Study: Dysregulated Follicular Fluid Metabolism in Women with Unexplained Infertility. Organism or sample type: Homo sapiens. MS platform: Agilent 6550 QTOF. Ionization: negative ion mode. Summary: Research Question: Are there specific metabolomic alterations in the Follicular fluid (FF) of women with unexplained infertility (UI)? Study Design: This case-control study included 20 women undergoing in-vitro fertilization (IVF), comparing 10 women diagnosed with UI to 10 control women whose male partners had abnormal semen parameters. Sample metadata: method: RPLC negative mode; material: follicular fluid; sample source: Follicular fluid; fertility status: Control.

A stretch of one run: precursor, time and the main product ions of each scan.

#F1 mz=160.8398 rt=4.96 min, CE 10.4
118.014 158, 129.864 49, 143.860 347, 160.840 999

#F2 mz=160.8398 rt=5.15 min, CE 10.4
106.033 267, 116.912 179, 119.007 167, 160.840 999

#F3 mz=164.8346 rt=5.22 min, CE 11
120.935 747, 122.975 165, 164.836 999

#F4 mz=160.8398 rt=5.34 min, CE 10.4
160.813 533, 160.842 999

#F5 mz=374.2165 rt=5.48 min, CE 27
112.984 290, 125.010 368, 138.065 251, 144.964 361, 145.003 312,
165.984 364, 172.983 249, 177.157 331, 181.006 336, 242.887 267,
242.985 442, 244.995 365, 246.986 408, 249.136 317, 250.947 434,
252.988 250, 261.182 642, 266.966 688, 268.948 248, 268.982 532,
272.975 669, 276.996 369, 288.966 328, 290.967 999, 290.990 301,
292.978 416, 300.980 398, 305.177 310, 308.930 383, 309.995 408,
310.988 310, 312.933 280, 328.973 317, 334.936 624, 334.958 300,
336.936 351

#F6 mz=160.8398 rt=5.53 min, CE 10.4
116.926 101, 117.036 198, 118.006 464, 118.988 348, 160.838 999

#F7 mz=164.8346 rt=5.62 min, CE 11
116.969 263, 144.982 189, 164.833 999

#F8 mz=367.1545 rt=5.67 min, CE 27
109.958 28, 114.913 27, 160.945 45, 170.990 42, 202.959 26,
205.008 41, 206.987 41, 218.988 29, 225.001 31, 233.000 27,
233.889 28, 236.992 32, 242.936 35, 244.948 32, 246.986 25,
248.965 24, 259.979 39, 264.989 37, 272.983 24, 273.087 26,
273.956 30, 278.973 43, 284.106 47, 287.124 32, 291.021 55,
297.982 31, 298.044 24, 300.983 30, 310.977 41, 326.927 37,
328.926 47, 328.963 34, 328.982 37, 330.976 56, 342.965 36,
367.152 999

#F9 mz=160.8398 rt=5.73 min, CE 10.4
119.007 112, 160.841 999

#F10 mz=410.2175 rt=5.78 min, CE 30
142.985 446, 146.866 366, 146.976 310, 147.082 555, 164.071 452,
170.981 437, 171.043 444, 203.007 629, 208.010 321, 215.951 421,
216.976 746, 222.979 321, 243.067 576, 257.051 309, 264.988 671,
270.021 639, 274.931 915, 292.985 582, 305.009 387, 310.990 428,
312.988 322, 314.989 792, 316.931 571, 322.979 315, 324.955 519,
328.982 321, 330.981 559, 331.978 778, 332.985 579, 346.975 456,
352.974 999, 364.979 492, 367.093 390, 374.199 755, 374.252 557,
375.250 582

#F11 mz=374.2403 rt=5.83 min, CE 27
104.985 18, 118.980 26, 148.861 25, 169.111 24, 177.046 17,
180.964 23, 181.783 17, 189.001 17, 189.096 19, 190.098 16,
192.115 18, 221.029 38, 231.007 19, 232.100 89, 233.107 21,
235.125 14, 236.098 14, 246.995 18, 249.174 15, 263.170 25,
268.977 25, 276.967 16, 289.179 23, 290.187 41, 290.964 20,
292.980 30, 304.970 20, 306.975 21, 314.981 19, 316.113 32,
316.164 19, 316.999 18, 334.977 22, 335.010 16, 354.959 15,
374.241 999

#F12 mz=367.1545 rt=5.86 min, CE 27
127.035 10, 132.886 28, 140.994 36, 147.065 19, 160.142 30,
161.197 15, 192.961 10, 199.000 24, 205.006 56, 216.978 35,
235.077 8, 244.981 7, 266.952 17, 270.973 17, 271.059 27,
285.098 51, 300.988 27, 306.998 15, 328.954 20, 353.040 10,
367.155 999

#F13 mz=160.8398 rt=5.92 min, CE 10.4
116.920 146, 118.025 142, 160.839 999

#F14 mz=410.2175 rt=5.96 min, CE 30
120.015 207, 165.864 571, 274.993 167, 292.972 602, 357.000 170,
373.008 105, 374.192 374, 374.242 999, 375.176 246, 375.432 98

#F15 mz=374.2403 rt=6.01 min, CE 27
100.072 13, 103.046 14, 147.057 19, 150.078 10, 158.030 15,
165.102 15, 187.019 29, 189.077 26, 196.966 13, 205.088 11,
218.932 11, 223.151 11, 232.084 24, 232.107 62, 240.981 10,
246.987 17, 249.131 26, 268.954 13, 272.995 15, 275.001 18,
288.974 13, 289.128 13, 289.172 16, 290.180 26, 291.153 16,
302.120 11, 316.157 20, 316.986 19, 319.185 18, 327.992 20,
332.995 18, 338.960 11, 341.098 12, 354.972 11, 358.188 12,
374.242 999

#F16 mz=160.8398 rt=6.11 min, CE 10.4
114.997 125, 118.896 85, 125.868 85, 160.842 999

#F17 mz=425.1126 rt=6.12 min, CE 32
134.986 26, 146.975 35, 162.971 26, 166.982 44, 172.974 22,
186.999 22, 194.978 21, 195.981 22, 199.014 32, 201.044 32,
222.059 22, 235.013 34, 238.990 22, 240.977 64, 242.985 24,
247.019 43, 254.985 21, 260.974 19, 262.961 25, 290.973 60,
294.978 20, 300.964 23, 313.987 22, 325.921 23, 325.989 24,
326.984 24, 333.006 28, 336.975 27, 348.952 20, 367.153 999,
368.157 238, 368.982 37, 369.163 177, 370.176 96, 371.979 22,
391.236 21

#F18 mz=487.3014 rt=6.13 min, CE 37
100.058 211, 107.050 140, 120.012 148, 143.043 999, 160.816 182,
160.840 936, 162.838 359, 170.878 211, 177.009 157, 177.030 222,
179.016 149, 184.996 168, 211.019 161, 216.890 205, 228.962 146,
242.985 317, 244.974 181, 268.978 157, 276.974 244, 276.996 163,
292.984 192, 292.999 185, 296.101 235, 300.989 223, 302.930 188,
303.984 177, 304.994 153, 306.973 142, 307.023 170, 309.955 156,
310.983 241, 333.974 141, 367.100 139, 367.160 190, 407.111 191,
450.997 156

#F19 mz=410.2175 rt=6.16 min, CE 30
112.981 999, 113.004 166, 123.032 566, 133.979 229, 162.832 645,
180.024 221, 184.986 618, 222.995 944, 225.001 217, 238.003 290,
241.963 243, 246.997 393, 266.923 245, 268.982 475, 270.980 154,
287.951 105, 288.974 299, 292.978 256, 303.986 133, 304.982 147,
310.995 49, 322.984 173, 325.989 162, 330.918 345, 334.952 420,
344.999 485, 350.966 113, 361.993 202, 368.081 233, 370.946 70,
374.219 610, 374.239 499, 383.258 359, 392.952 528

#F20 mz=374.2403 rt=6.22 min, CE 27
118.985 47, 153.096 29, 162.988 50, 170.984 34, 174.029 39,
193.106 33, 210.963 29, 216.989 38, 222.995 34, 232.091 72,
232.105 96, 234.114 34, 241.993 48, 250.990 32, 252.997 30,
264.988 35, 278.984 25, 280.967 27, 289.046 30, 289.153 36,
290.159 28, 293.980 35, 294.004 25, 296.960 26, 296.996 29,
316.980 31, 317.005 25, 322.986 24, 333.006 26, 334.933 26,
334.958 42, 337.007 28, 354.952 27, 354.975 31, 356.949 31,
374.240 999

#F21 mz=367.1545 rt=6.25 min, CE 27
116.983 5, 152.980 10, 154.972 12, 172.952 25, 204.971 6,
215.995 41, 249.988 14, 251.313 15, 258.975 23, 266.985 28,
271.000 20, 289.999 11, 302.976 10, 309.027 14, 328.963 12,
351.119 7, 367.155 999

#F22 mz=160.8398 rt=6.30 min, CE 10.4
116.896 523, 118.032 999, 120.012 583

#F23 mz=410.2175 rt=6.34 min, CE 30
108.054 617, 121.028 451, 142.998 484, 173.872 522, 174.999 833,
184.196 587, 186.976 599, 191.109 999, 196.982 641, 232.957 352,
240.994 795, 255.000 291, 262.969 410, 264.988 342, 266.954 385,
266.982 401, 271.094 377, 280.963 464, 281.992 477, 282.951 422,
284.974 528, 285.000 345, 290.986 299, 302.962 394, 313.963 370,
316.965 392, 328.979 419, 330.955 354, 340.975 405, 348.123 527,
350.924 491, 351.005 476, 370.905 491, 383.259 354, 390.971 467,
393.994 360

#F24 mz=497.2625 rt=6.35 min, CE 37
111.039 158, 118.984 156, 132.914 210, 158.973 171, 199.063 195,
224.991 183, 265.005 251, 274.986 165, 278.982 153, 285.164 483,
285.184 340, 286.187 207, 296.985 293, 302.979 167, 303.986 165,
314.993 184, 315.190 260, 328.984 152, 334.959 154, 343.010 159,
345.124 236, 345.203 999, 346.198 152, 347.208 212, 356.976 200,
357.208 228, 360.207 146, 367.153 178, 378.937 150, 383.232 166,
395.017 229, 403.016 157, 413.267 807, 414.205 148, 414.241 262,
414.270 305

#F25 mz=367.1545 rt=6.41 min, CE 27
134.989 569, 159.881 667, 160.914 317, 161.816 500, 161.856 268,
166.070 300, 204.973 150, 216.983 856, 226.990 437, 233.005 550,
244.938 517, 253.006 337, 257.063 837, 259.060 228, 259.093 301,
273.985 414, 275.145 183, 290.978 478, 292.930 317, 307.988 999,
328.980 526, 338.968 508, 354.146 359

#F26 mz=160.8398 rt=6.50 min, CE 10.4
106.995 180, 116.929 162, 160.839 999

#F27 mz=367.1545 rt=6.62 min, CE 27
112.909 30, 156.204 12, 158.874 60, 158.922 5, 158.969 19,
163.001 11, 168.986 9, 171.145 41, 178.984 57, 191.098 18,
219.030 38, 226.996 7, 230.984 25, 243.002 19, 253.981 32,
255.992 12, 288.869 33, 288.957 20, 300.999 33, 304.979 37,
306.980 47, 308.971 21, 308.997 17, 310.996 26, 317.377 25,
326.203 15, 327.002 8, 328.979 85, 330.917 30, 348.924 48,
349.001 43, 349.040 5, 350.992 22, 351.159 21, 367.154 999

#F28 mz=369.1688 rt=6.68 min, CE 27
146.974 12, 163.865 13, 165.062 14, 165.998 34, 178.993 11,
193.890 9, 197.025 8, 216.972 14, 234.997 24, 239.023 10,
243.104 30, 246.993 17, 266.987 12, 270.996 6, 291.002 36,
302.979 15, 326.092 12, 330.943 18, 330.975 16, 334.213 30,
348.951 19, 350.983 14, 369.169 999

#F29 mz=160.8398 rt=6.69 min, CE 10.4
160.821 265, 160.841 999, 160.873 21

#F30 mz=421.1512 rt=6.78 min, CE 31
108.966 280, 150.992 348, 173.001 257, 188.991 228, 191.026 391,
192.980 295, 206.972 374, 216.989 378, 228.983 221, 230.958 285,
237.036 345, 257.987 209, 260.975 210, 264.987 397, 266.982 271,
278.985 818, 286.989 303, 289.206 259, 294.995 231, 302.144 358,
306.977 314, 316.974 221, 320.997 257, 322.975 269, 330.978 287,
332.927 275, 332.972 290, 334.946 247, 340.978 244, 352.981 213,
362.981 325, 367.114 301, 367.159 999, 375.236 298, 384.981 383,
402.997 247

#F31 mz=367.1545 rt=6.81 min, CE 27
116.991 34, 123.079 41, 137.942 28, 155.885 11, 156.109 31,
158.981 25, 164.919 17, 164.990 20, 177.138 51, 178.978 21,
190.992 14, 192.980 30, 202.978 12, 209.153 18, 222.997 50,
234.979 14, 240.953 71, 241.003 13, 244.964 74, 264.988 19,
270.977 42, 272.995 10, 280.998 18, 286.987 60, 296.996 19,
299.022 37, 300.940 29, 300.971 44, 307.212 49, 309.131 13,
328.963 94, 330.980 26, 331.171 21, 348.989 37, 350.962 19,
367.151 999

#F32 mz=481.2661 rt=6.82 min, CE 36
104.992 764, 110.987 370, 125.096 458, 139.012 609, 148.984 427,
158.959 311, 173.002 417, 187.977 492, 234.981 526, 248.945 596,
252.943 328, 252.987 466, 256.978 499, 258.004 454, 266.919 394,
278.945 365, 278.988 305, 280.978 327, 290.987 370, 291.989 341,
299.004 305, 304.969 451, 318.980 793, 326.983 374, 329.970 303,
336.930 376, 340.983 999, 343.978 328, 350.976 337, 354.967 327,
367.140 380, 369.110 340, 369.172 381, 376.979 319, 382.973 339,
397.279 577

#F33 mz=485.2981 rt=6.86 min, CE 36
113.058 528, 116.979 349, 144.869 464, 148.984 323, 162.838 382,
169.008 410, 177.028 385, 180.978 318, 190.963 327, 195.056 323,
204.990 734, 241.007 359, 242.947 334, 252.988 338, 261.064 320,
286.972 428, 294.986 359, 302.982 999, 303.945 446, 308.997 369,
318.980 596, 320.985 354, 322.941 349, 322.979 548, 334.991 469,
336.975 403, 340.982 627, 342.975 415, 348.969 450, 350.932 482,
352.996 326, 356.963 544, 383.105 370, 406.961 427, 428.150 411,
449.327 450

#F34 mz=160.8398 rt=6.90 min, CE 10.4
118.029 75, 118.920 101, 160.839 999

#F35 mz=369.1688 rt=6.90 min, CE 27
104.992 22, 139.929 10, 146.862 13, 149.005 11, 154.970 11,
178.979 26, 180.969 14, 200.980 17, 207.007 18, 210.958 12,
217.946 18, 245.004 9, 248.981 11, 258.979 10, 266.958 9,
267.021 19, 279.977 10, 290.984 25, 291.079 9, 295.223 10,
302.983 22, 304.998 17, 308.972 18, 311.008 10, 312.102 13,
322.966 19, 328.938 13, 328.988 43, 330.917 19, 333.004 14,
333.031 14, 333.189 15, 344.198 26, 349.972 18, 350.969 23,
369.170 999

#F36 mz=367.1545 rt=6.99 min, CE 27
135.001 43, 137.081 41, 154.067 44, 154.866 44, 154.915 44,
160.191 36, 204.983 33, 206.936 46, 207.077 42, 221.116 27,
240.016 47, 244.965 38, 249.146 38, 250.953 50, 250.998 60,
252.969 40, 254.989 29, 264.985 63, 266.982 49, 272.995 38,
273.185 48, 287.007 57, 290.977 32, 302.945 46, 304.982 24,
306.943 48, 313.046 30, 322.953 43, 322.978 65, 328.982 61,
329.974 25, 330.975 35, 331.017 28, 346.975 39, 348.957 50,
367.154 999

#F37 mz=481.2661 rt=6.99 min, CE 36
103.004 455, 112.978 341, 143.006 333, 146.984 394, 162.065 339,
176.995 529, 186.997 349, 207.007 415, 211.015 371, 220.982 505,
230.990 565, 231.985 623, 232.983 402, 240.982 478, 252.988 616,
266.984 364, 268.973 438, 277.024 400, 280.024 401, 288.963 692,
290.984 999, 292.811 384, 292.936 579, 297.982 614, 302.984 641,
308.978 458, 310.990 611, 318.967 481, 334.939 530, 340.971 827,
352.977 359, 367.153 630, 368.997 373, 414.989 402, 448.316 416,
460.984 393

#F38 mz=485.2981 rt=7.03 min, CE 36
135.090 693, 143.043 406, 152.993 509, 154.980 692, 164.991 592,
175.871 368, 178.985 300, 204.977 316, 205.991 601, 209.005 584,
212.849 312, 232.981 360, 244.983 484, 262.992 440, 268.954 438,
277.002 688, 281.956 313, 284.981 462, 289.022 575, 290.976 927,
295.966 764, 302.978 999, 303.969 487, 304.381 579, 314.988 876,
320.935 522, 322.972 428, 322.991 811, 324.989 805, 326.983 407,
332.230 368, 354.957 307, 358.952 338, 370.114 403, 445.967 381,
466.900 405

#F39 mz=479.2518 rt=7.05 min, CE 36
113.059 557, 115.032 371, 167.004 541, 170.880 840, 170.960 425,
187.929 338, 216.985 392, 241.004 366, 249.807 394, 250.992 443,
252.959 342, 256.967 411, 257.213 338, 260.997 371, 266.985 386,
269.028 341, 279.004 441, 282.980 423, 282.998 512, 286.979 470,
290.980 999, 292.994 495, 314.972 365, 318.987 627, 328.977 810,
330.995 362, 331.228 744, 332.984 354, 343.191 379, 344.979 492,
352.983 468, 378.908 334, 396.259 338, 398.281 438, 420.974 463,
438.939 348

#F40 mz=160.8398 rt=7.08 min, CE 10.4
104.027 137, 114.999 120, 116.921 232, 120.891 305, 129.868 109,
140.993 370, 142.968 74, 143.866 175, 160.841 999
